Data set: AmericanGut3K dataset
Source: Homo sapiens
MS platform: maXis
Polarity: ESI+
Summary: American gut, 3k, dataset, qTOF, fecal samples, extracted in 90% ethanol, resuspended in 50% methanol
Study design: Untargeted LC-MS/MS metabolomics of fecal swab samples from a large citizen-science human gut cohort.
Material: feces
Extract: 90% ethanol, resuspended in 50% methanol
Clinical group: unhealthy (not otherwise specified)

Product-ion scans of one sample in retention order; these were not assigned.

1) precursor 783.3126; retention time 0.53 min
85.0230	55
113.0564	147
127.0350	88
143.0677	463
144.0745	77
145.0497	55
163.0573	65
167.0696	65
185.0841	116
191.0158	61
203.0893	479
221.1005	999
222.1040	252
223.1092	149
239.1127	57
287.1434	52
302.0431	59
383.1489	404
526.6583	96
545.2025	68
731.7142	83
766.6279	57

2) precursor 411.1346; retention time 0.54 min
98.0624	40
112.9891	51
132.0624	43
143.0699	58
163.0550	77
188.9165	56
199.0517	52
209.0522	43
211.0552	43
226.9695	48
254.0418	45
301.0840	153
321.1055	54
337.0786	52
341.7012	80
342.2374	98
363.1923	41
366.1703	50
373.0840	48
402.1936	41
409.1812	48
411.1319	999

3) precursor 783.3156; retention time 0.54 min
113.0567	75
143.0674	726
145.0452	134
155.0669	64
203.0879	401
204.0926	82
211.0518	70
220.9267	60
221.0986	999
222.1062	101
223.0654	59
223.1084	88
290.9124	60
321.0130	66
383.1566	220
384.1483	71
441.1958	147
461.0622	68
488.0880	57
560.0148	73
603.2548	99
729.1728	66

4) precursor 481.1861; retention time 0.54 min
127.0830	62
128.0408	48
137.0419	58
139.0708	60
181.0742	68
212.0579	82
228.9275	82
243.0798	68
259.0497	52
261.0904	130
275.0575	72
298.0669	62
319.0978	64
322.0697	60
345.1625	56
350.0557	50
367.0401	66
374.0926	50
411.1348	60
467.1451	50
478.2117	48
481.1870	999

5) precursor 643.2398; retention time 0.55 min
148.0422	97
201.1000	87
233.0086	107
234.9053	100
252.9582	100
308.9885	124
325.9944	87
343.1666	90
357.0142	100
363.1240	87
389.1374	87
401.9815	90
424.1560	120
442.9292	114
463.1718	167
484.9810	97
490.1057	97
518.5211	94
523.1889	117
592.2390	124
641.2429	147
643.2418	999

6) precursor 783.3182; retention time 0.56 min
97.0263	68
124.1458	59
127.0367	64
143.0685	910
144.0700	73
145.0478	180
163.0571	141
173.0820	84
185.0775	112
200.0033	68
203.0888	665
204.0973	87
221.0994	999
222.1040	233
289.0943	50
383.1495	528
384.1561	134
385.1578	61
441.1907	71
507.0175	85
600.1600	54
603.2600	51

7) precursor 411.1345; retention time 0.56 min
127.0346	91
130.0237	112
158.9741	85
175.1222	121
180.0549	103
192.9740	94
209.0444	100
220.0512	146
229.0598	182
235.0449	118
238.0926	85
249.0185	149
281.0712	85
282.0274	97
289.0546	91
292.0739	100
301.0910	106
302.0985	140
321.0951	203
338.0909	100
409.2204	115
411.1326	999

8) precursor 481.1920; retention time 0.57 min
147.1099	33
177.0186	24
202.0833	19
210.9239	19
238.0246	19
246.0295	23
249.7835	21
258.0583	19
261.0951	37
263.0379	24
336.0287	22
358.0761	24
374.7387	26
395.1178	24
402.9706	18
432.0292	23
440.4177	31
447.1985	22
478.1823	38
478.6752	29
479.1474	23
481.1866	999

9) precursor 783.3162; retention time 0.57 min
85.0270	152
97.0246	320
113.0566	155
127.0369	107
143.0665	999
145.0462	79
155.0691	180
185.0809	200
197.0238	84
203.0891	609
215.0691	107
220.1074	109
221.0998	938
222.1093	281
258.1364	81
289.0907	109
325.1102	86
383.1536	418
395.1350	94
430.0186	84
481.1976	91
547.1049	94

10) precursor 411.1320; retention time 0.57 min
132.9680	66
154.9543	64
155.0287	80
158.0432	74
189.0593	64
190.0470	93
221.0592	68
229.0641	80
230.0659	62
235.1035	89
245.0065	68
259.0456	111
274.0616	62
277.0520	64
319.0695	89
321.1027	138
325.1294	62
330.1042	80
337.0810	89
338.0853	80
373.2195	72
411.1347	999

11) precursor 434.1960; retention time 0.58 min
109.0258	52
127.0876	66
137.0081	51
169.0941	146
201.0680	52
205.1861	62
214.9953	54
222.2198	58
250.0337	52
257.1187	58
258.1934	72
272.1365	62
314.0305	52
322.0189	54
323.1607	60
330.1070	78
335.1808	54
389.8374	60
414.1327	62
416.1719	68
432.1592	72
434.1917	999

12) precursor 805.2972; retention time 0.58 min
203.0897	55
221.0999	126
355.1252	70
405.1249	68
465.1656	83
472.9643	60
482.1931	62
545.2222	62
546.0477	96
550.1030	66
574.1661	68
587.5600	66
599.9940	62
648.3045	66
659.4189	66
664.1572	55
670.5616	79
701.1817	70
713.4893	70
802.2921	113
802.8021	64
805.2917	999

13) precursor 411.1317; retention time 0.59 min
136.1090	29
140.0653	36
175.0283	38
189.0051	49
190.0459	64
201.0041	34
218.0603	45
229.0651	101
229.1200	35
259.0519	43
301.0867	101
302.0894	41
324.1264	30
330.1113	61
337.1802	32
339.2214	52
362.0934	33
363.9848	32
395.0468	34
409.1463	41
409.1822	47
411.1337	999

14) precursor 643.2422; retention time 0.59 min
193.0379	63
271.0475	57
284.0942	68
298.0962	63
301.0823	84
339.1133	63
357.1290	88
363.1465	68
370.0826	55
393.0750	57
410.7983	78
411.1341	194
423.1435	78
481.0992	55
514.1105	55
544.0197	57
583.2129	82
640.2675	57
640.7236	139
641.0005	63
641.2500	55
643.2419	999

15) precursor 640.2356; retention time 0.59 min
111.0421	507
126.0533	550
127.0381	622
127.0737	565
143.0670	999
203.0912	984
219.1126	449
240.0770	492
263.0617	449
275.0416	507
301.0885	825
330.1072	652
383.1554	492
411.1267	608
441.1946	652
443.0525	521
443.2152	536
469.9691	507
470.5659	550
501.0072	507
535.0148	492
640.2335	478

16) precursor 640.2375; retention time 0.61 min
128.9829	459
143.0711	966
185.0826	606
214.9807	426
221.0984	410
241.0369	475
283.0726	999
301.0840	786
329.1303	540
356.9935	475
388.9487	426
411.1297	720
412.1333	524
413.1413	524
415.0453	475
466.1189	442
492.1091	459
527.0457	508
538.1049	508
553.6755	426
559.1264	475
600.0491	426

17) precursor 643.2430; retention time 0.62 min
139.0358	54
162.0526	54
181.0409	85
186.0806	64
215.9744	50
220.0580	58
297.9766	64
330.1037	133
371.4542	87
374.9701	60
411.1367	334
413.1405	58
423.0937	66
423.1476	112
463.1663	108
469.2213	77
517.4625	66
530.6292	79
602.9053	54
640.2106	52
640.2405	52
643.2414	999

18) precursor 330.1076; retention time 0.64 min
84.0775	80
147.0437	72
148.0350	89
150.0256	74
153.0283	94
154.9786	85
155.0653	67
163.0168	69
168.8976	60
203.0592	67
220.0532	132
230.0703	76
239.1277	89
240.0734	65
249.0834	72
270.0817	101
294.9708	89
297.0673	65
301.1468	63
321.1129	152
328.1372	65
330.1078	999

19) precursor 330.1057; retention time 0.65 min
120.0721	104
132.0135	176
132.0904	114
148.0379	104
152.9873	108
162.0356	108
166.0789	98
168.0332	111
170.9904	98
181.1261	98
200.9133	98
204.0524	104
218.0641	121
220.0574	118
238.0677	176
240.0764	202
259.0413	114
283.0727	147
285.0170	114
310.1269	134
321.1009	281
330.1050	999

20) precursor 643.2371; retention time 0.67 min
127.0495	43
145.0461	41
151.0303	43
175.0217	47
185.0794	51
232.9346	44
249.0799	40
301.0883	67
321.0994	51
323.0923	46
325.9509	87
330.1004	40
389.1383	43
411.1264	61
423.1344	54
493.7677	53
508.3726	47
523.2007	41
560.2386	54
564.0707	70
640.2291	123
643.2430	999

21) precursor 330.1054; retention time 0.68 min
149.0579	15
149.1303	13
166.0845	20
167.0803	8
168.0501	10
199.0605	9
214.1169	10
220.0572	9
229.0614	48
230.0684	12
240.0741	130
249.0775	37
258.0819	20
285.0175	8
292.0778	13
292.1217	12
300.0931	33
310.1254	55
311.1344	12
321.1013	197
328.1342	36
330.1068	999

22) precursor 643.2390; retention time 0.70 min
140.9751	47
143.0783	39
155.0802	47
166.0337	43
259.0477	46
271.0605	38
302.0241	43
321.1045	42
347.0568	42
357.1184	41
423.1566	43
424.1500	47
425.1565	58
463.1901	65
464.1917	39
552.5876	41
558.9600	39
583.2091	47
584.2171	54
625.2339	43
640.2479	60
643.2391	999

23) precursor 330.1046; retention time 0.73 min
84.0784	64
85.0317	71
110.9750	85
113.0561	65
148.0366	161
157.0187	80
168.0911	72
178.0810	65
190.0453	99
202.0417	124
217.0262	94
218.0591	65
221.0608	83
229.0612	221
231.0724	65
232.0840	64
240.0775	279
301.0940	71
310.1330	133
321.0983	382
326.9894	80
330.1054	999

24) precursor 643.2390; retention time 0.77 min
204.0935	29
214.0825	31
229.0232	33
240.0752	35
295.0703	29
321.1077	56
330.1114	110
334.0715	37
361.0230	35
381.9127	27
383.1475	36
389.1280	30
411.1054	31
411.1310	26
463.1705	40
481.1875	29
564.0557	31
584.2273	42
640.2344	42
640.7466	94
640.9843	34
643.2430	999

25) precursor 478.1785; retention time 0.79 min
88.0462	181
97.0251	269
143.0668	999
155.0684	562
168.0632	162
175.0251	175
185.0768	737
203.0896	306
217.0352	237
255.0158	162
256.0486	162
279.1416	749
330.0978	162
336.0717	169
344.6549	162
378.2202	225
382.6562	194
408.1132	244
462.7086	187
463.1876	200
476.2332	244
478.1799	762

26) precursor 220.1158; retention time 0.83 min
83.0582	34
90.0531	357
123.0778	31
131.0068	34
132.1018	42
169.0125	32
170.9609	45
177.0694	39
184.0906	37
189.0191	32
190.9609	31
196.9495	30
197.0939	39
198.0069	24
201.0740	37
201.1223	27
202.0502	34
202.1041	216
203.1081	27
204.0647	46
218.1035	69
220.1144	999

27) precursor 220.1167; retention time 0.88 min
85.0687	39
86.0950	36
87.0770	36
90.0502	37
91.0556	30
103.0592	35
124.0724	28
129.0173	30
130.0885	33
132.1009	54
134.9568	32
142.0822	31
177.0175	30
184.0738	30
184.0955	118
185.1038	41
193.0057	31
202.1128	73
203.1059	37
218.1052	75
218.2570	31
220.1151	999

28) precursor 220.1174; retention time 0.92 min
90.0537	258
99.0741	46
111.0411	42
116.0462	30
118.9168	56
119.0471	39
124.0719	53
127.0361	48
132.1027	55
135.0436	60
141.9585	30
143.9954	32
147.0904	41
174.1086	95
180.9566	42
182.1056	35
184.0927	155
193.0306	56
196.9466	42
202.1071	203
218.1154	48
220.1155	999

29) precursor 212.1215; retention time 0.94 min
84.9566	115
89.0594	200
110.0202	74
123.0874	61
124.9875	76
125.9970	94
133.0835	155
134.0916	56
143.9932	63
153.0467	63
167.1166	88
175.0835	128
178.0822	43
182.0839	79
195.1185	999
196.1202	146
198.0746	70
200.0156	36
210.0430	70

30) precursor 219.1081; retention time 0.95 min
84.0423	117
90.0516	843
103.0725	130
127.0345	117
136.0691	292
137.0371	136
142.0859	260
145.0459	130
172.0447	195
175.0507	143
178.8952	201
178.9420	214
202.0892	156
202.1065	175
217.1016	999
219.1057	389

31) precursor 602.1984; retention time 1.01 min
143.0635	225
145.0394	131
156.9843	114
175.0302	152
182.9887	159
188.0552	100
220.0594	111
221.1008	235
233.0319	135
321.0919	159
337.0804	142
337.1771	114
360.0233	124
373.0518	138
402.1367	124
411.1365	180
411.1677	183
511.3231	135
543.4002	104
545.3996	118
600.2939	104
602.2049	999

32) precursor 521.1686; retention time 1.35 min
140.0627	731
167.0271	828
192.0095	731
201.0389	658
216.0926	658
217.0483	658
220.0653	756
235.0371	634
240.0696	999
241.0380	877
249.0738	658
252.1056	756
337.0762	828
347.1304	926
350.8809	683
414.0863	828
421.1207	658
426.2603	828
428.8281	780
432.1449	756
494.8953	658
500.9255	731

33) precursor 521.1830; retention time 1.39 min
136.9863	102
145.0059	70
158.0385	77
177.0514	185
182.0784	86
183.0008	67
293.0638	77
301.0614	73
303.0972	102
312.1093	124
321.0950	265
357.1182	77
365.7627	83
391.8448	93
423.1653	121
431.1388	109
445.0412	102
457.1202	77
462.8444	73
503.1408	77
519.2198	73
521.1807	999

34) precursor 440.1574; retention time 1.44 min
114.0901	65
130.8919	70
143.0591	50
158.9208	60
190.0537	55
229.0621	63
249.0811	53
258.0778	93
283.0666	78
292.0740	100
295.9641	108
301.0775	110
328.8614	75
356.9436	90
370.0198	53
389.0570	73
413.4201	68
423.1718	58
424.1898	68
435.0591	88
438.2306	85
440.1564	999

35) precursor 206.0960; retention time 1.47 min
118.0614	175
127.0519	21
130.0615	30
132.0779	58
142.0644	22
143.0741	30
144.0407	19
144.0787	177
146.0580	396
159.0900	96
164.9603	26
170.0632	21
188.0677	999
189.0730	92

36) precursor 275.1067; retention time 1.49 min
166.0829	85
172.0578	65
204.1483	55
211.2394	76
214.0854	101
229.9983	49
255.1330	112
256.0721	87
264.9737	104
266.0826	104
268.0970	85
275.1078	999

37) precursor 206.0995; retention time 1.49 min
115.0511	97
116.0537	32
117.0599	30
118.0634	101
128.0519	44
132.0792	66
142.0634	72
144.0790	151
145.0814	37
146.0583	333
155.0575	48
159.0895	115
170.0542	36
184.1193	39
188.0677	999
189.0748	232
194.9057	29
206.0987	25

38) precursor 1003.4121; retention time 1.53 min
87.0420	61
113.0570	96
117.0380	59
141.0518	64
143.0670	559
144.0765	85
145.0438	151
185.0796	81
203.0847	70
204.0947	66
221.1002	999
222.0976	99
279.1410	158
325.1122	77
383.1510	416
401.1627	59
441.1967	370
545.2295	70
603.2436	92
661.3049	74
872.4401	63
918.1288	66

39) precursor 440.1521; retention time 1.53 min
87.0422	67
130.9658	73
143.0651	62
184.0009	83
202.9479	75
209.0116	65
240.0753	113
259.0403	94
277.0531	100
286.0977	113
302.0452	62
312.0975	94
321.0937	70
332.9037	65
337.0833	113
341.1198	113
347.1221	73
350.1371	102
376.8915	73
421.2111	89
431.6552	86
440.1580	999

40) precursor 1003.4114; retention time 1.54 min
83.0166	91
97.0273	116
113.0638	94
143.0674	417
155.0738	76
185.0783	162
191.9180	78
203.0898	496
221.0992	999
222.1053	220
279.1409	99
325.1100	71
383.1563	845
383.3156	78
384.1582	114
423.1806	111
441.1916	281
545.2001	66
603.2462	314
643.5481	63
765.3015	101
834.0609	63

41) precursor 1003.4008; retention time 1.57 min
109.9324	80
113.0548	160
117.0518	78
143.0677	588
144.0714	139
203.0859	394
204.0989	102
221.1013	999
279.1435	165
383.1522	615
384.1496	182
441.1622	95
441.1956	306
442.2224	100
502.3423	95
545.2065	102
601.3368	97
603.2521	224
605.2542	83
808.4233	80
841.3460	92
912.6259	83

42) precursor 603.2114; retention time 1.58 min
109.0280	522
127.0371	615
143.0683	399
160.9863	446
164.0371	461
175.0241	446
208.0210	538
255.0220	384
267.0739	384
301.0610	615
301.0898	999
321.1049	937
322.1012	461
362.9497	584
377.1175	369
391.0844	369
411.1389	814
446.3734	476
476.5058	461
493.7080	553
528.1114	430
603.2047	876

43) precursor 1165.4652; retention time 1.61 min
143.0671	999
145.0451	178
155.0769	105
185.0766	95
186.0825	114
203.0899	644
204.1066	79
221.0995	472
222.0990	101
293.0265	98
299.1073	76
383.1482	425
384.1438	130
441.1863	140
545.2069	98
586.4528	98
603.2463	371
776.9847	79
786.0191	105
831.2604	120
911.2843	108
1026.4175	98

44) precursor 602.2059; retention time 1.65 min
117.0387	67
149.0806	59
167.0664	65
190.0496	63
203.0668	95
204.0979	67
221.1000	219
243.0719	65
277.0541	79
313.9230	63
319.0711	87
321.0985	266
330.0986	59
431.6598	162
452.1202	61
480.1614	69
497.7350	73
512.1724	65
521.6208	77
536.4351	73
541.6750	85
602.2087	999

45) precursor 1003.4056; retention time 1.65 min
97.0265	82
117.0505	116
128.0384	92
129.0489	82
143.0675	801
145.0474	82
173.0751	82
185.0771	233
203.0887	611
221.0985	999
222.0970	135
383.1531	317
384.1586	214
401.1846	74
441.1868	233
442.2021	106
499.0986	85
603.2502	172
613.2838	100
661.8277	85
711.8886	103
967.4601	108

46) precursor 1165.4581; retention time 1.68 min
113.0597	102
140.0582	78
143.0667	999
163.0602	96
203.0927	737
221.0972	620
325.1071	171
383.1539	271
384.1558	75
441.1895	373
545.1633	90
545.2201	87
603.2834	90
604.1971	78
643.6213	90
708.2650	105
711.7952	78
785.3253	75
924.4557	96
942.5468	69
1070.0221	105
1155.9015	105

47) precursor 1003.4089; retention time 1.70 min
97.0269	176
141.0499	88
143.0685	463
144.0740	123
145.0439	155
163.0576	91
197.9980	91
203.0897	492
204.0925	120
221.1019	999
222.1015	293
279.1407	328
297.1411	94
383.1518	334
384.1577	246
441.1970	580
442.2068	114
443.2050	117
567.0876	88
603.2431	138
784.1692	105
873.5672	88

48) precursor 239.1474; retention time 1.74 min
89.0573	999
90.0616	38
91.0739	49
108.0789	29
133.0829	555
134.0857	51
135.0260	31
148.0614	40
151.0922	98
152.9964	31
177.1169	58
178.1110	44
193.1333	58
195.0283	44
195.1175	67
196.0701	31
202.9992	60
221.0106	89
221.1404	38
221.8829	42
237.1756	62
239.1457	758

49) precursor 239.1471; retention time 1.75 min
75.0215	27
89.0566	999
90.0611	70
107.0647	66
129.0990	23
133.0496	29
133.0837	689
134.0869	105
134.9435	26
151.0896	20
152.9007	22
156.0996	31
177.1129	173
177.9967	22
179.1062	24
189.0395	24
192.0992	22
195.0212	29
195.1233	24
230.8688	27
237.1211	26
239.1466	832

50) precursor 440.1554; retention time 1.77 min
125.1040	59
127.0384	53
145.0455	57
178.1259	59
199.0215	60
211.0570	121
213.0637	60
229.0038	55
231.0503	51
231.0777	86
249.0844	169
279.0150	51
285.1705	66
301.0869	73
307.8975	53
321.0979	86
322.1024	60
330.1065	165
337.0730	53
350.1183	82
420.1515	73
440.1582	999

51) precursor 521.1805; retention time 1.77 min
126.0409	144
143.0690	170
148.0331	130
192.1024	82
202.0022	135
220.0540	85
240.0742	80
261.1278	77
267.1438	85
275.0850	90
292.0832	74
321.0483	90
330.1049	101
349.0788	98
350.1140	85
351.0835	90
355.0875	90
408.4024	85
411.1487	88
431.1467	114
503.1772	80
521.1821	999

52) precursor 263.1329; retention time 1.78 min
86.0939	24
110.9971	17
113.0941	11
115.9489	13
127.0412	16
137.0561	16
156.0748	11
162.0971	11
199.0921	12
218.0816	13
238.9346	11
238.9963	13
239.0194	17
244.1077	11
261.0416	16
261.1287	999
263.1351	211

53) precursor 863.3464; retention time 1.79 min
143.0669	80
163.0597	69
203.0860	57
214.0373	61
221.0981	53
299.1153	61
325.1222	65
328.0224	57
441.1977	71
480.7159	52
481.1890	57
545.2138	92
555.9602	63
568.2048	61
613.3320	55
683.2641	63
684.2996	63
687.2372	61
701.2362	55
721.1431	105
736.3499	57
863.3362	999

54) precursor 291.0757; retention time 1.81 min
116.0719	90
136.0554	71
142.9986	71
145.0104	68
155.0120	71
160.0716	65
173.0518	60
181.0758	82
195.0542	117
217.0338	82
218.9222	93
221.0705	98
222.0181	142
232.0823	109
235.0532	63
243.0296	82
243.1455	199
246.0361	52
273.0930	52
274.0265	73
274.1252	109
289.0876	999

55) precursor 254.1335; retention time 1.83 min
87.0406	152
89.0581	350
103.0354	783
107.0656	45
121.0432	39
121.0817	188
131.0683	307
133.0846	868
134.0871	76
147.0614	170
151.0937	106
155.9753	39
177.1075	126
195.1230	39
207.1238	265
209.1077	47
213.9218	54
216.9434	39
232.0207	54
235.1184	64
238.1793	50
239.1476	999

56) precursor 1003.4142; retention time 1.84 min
85.0265	101
97.0266	87
111.0396	110
117.0522	117
143.0685	999
144.0755	127
145.0455	127
163.0571	77
185.0799	100
203.0887	476
221.1011	741
222.1051	75
279.1412	300
280.1439	104
383.1550	521
384.1560	169
441.2015	172
442.2032	199
494.3793	72
545.2079	152
603.2430	149
717.4323	70

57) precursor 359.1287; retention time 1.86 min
81.0365	87
85.0259	116
130.0186	91
148.0399	120
168.0782	84
189.0007	165
205.0410	84
208.0633	110
210.8925	87
213.0869	107
224.0797	113
234.0954	91
236.0845	100
252.0619	84
256.1269	91
258.0840	97
269.0980	171
282.1090	168
298.1665	94
313.0568	168
350.1287	123
359.1255	999

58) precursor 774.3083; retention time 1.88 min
128.0370	115
143.0452	90
143.0682	640
144.0709	214
145.0451	186
148.0645	88
155.0714	159
185.0829	203
203.0882	750
210.8285	90
221.1007	999
325.1096	88
383.1624	211
384.1602	104
410.2980	96
524.2306	101
602.0590	90
623.0998	88
641.6235	93
707.2823	90
712.7111	129
739.2252	96

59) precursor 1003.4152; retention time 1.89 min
97.0305	69
111.0399	103
143.0687	999
144.0727	177
145.0468	130
161.0793	220
163.0578	119
185.0744	129
203.0907	712
204.0927	80
221.0993	962
222.1060	143
279.1421	442
325.1128	321
383.1526	993
441.1990	899
442.2031	217
545.2012	116
603.2443	178
604.2484	67
604.2905	92
661.2969	106

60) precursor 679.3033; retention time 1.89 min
85.0280	132
97.0897	112
98.0332	89
113.0586	355
133.0343	112
143.0680	999
145.0480	127
155.0710	94
172.0409	89
185.0800	330
186.0857	198
203.0876	571
205.0946	84
209.9916	104
221.1004	451
279.1415	439
280.1402	119
301.0221	91
347.1367	81
383.1479	238
470.4438	124
540.6635	84
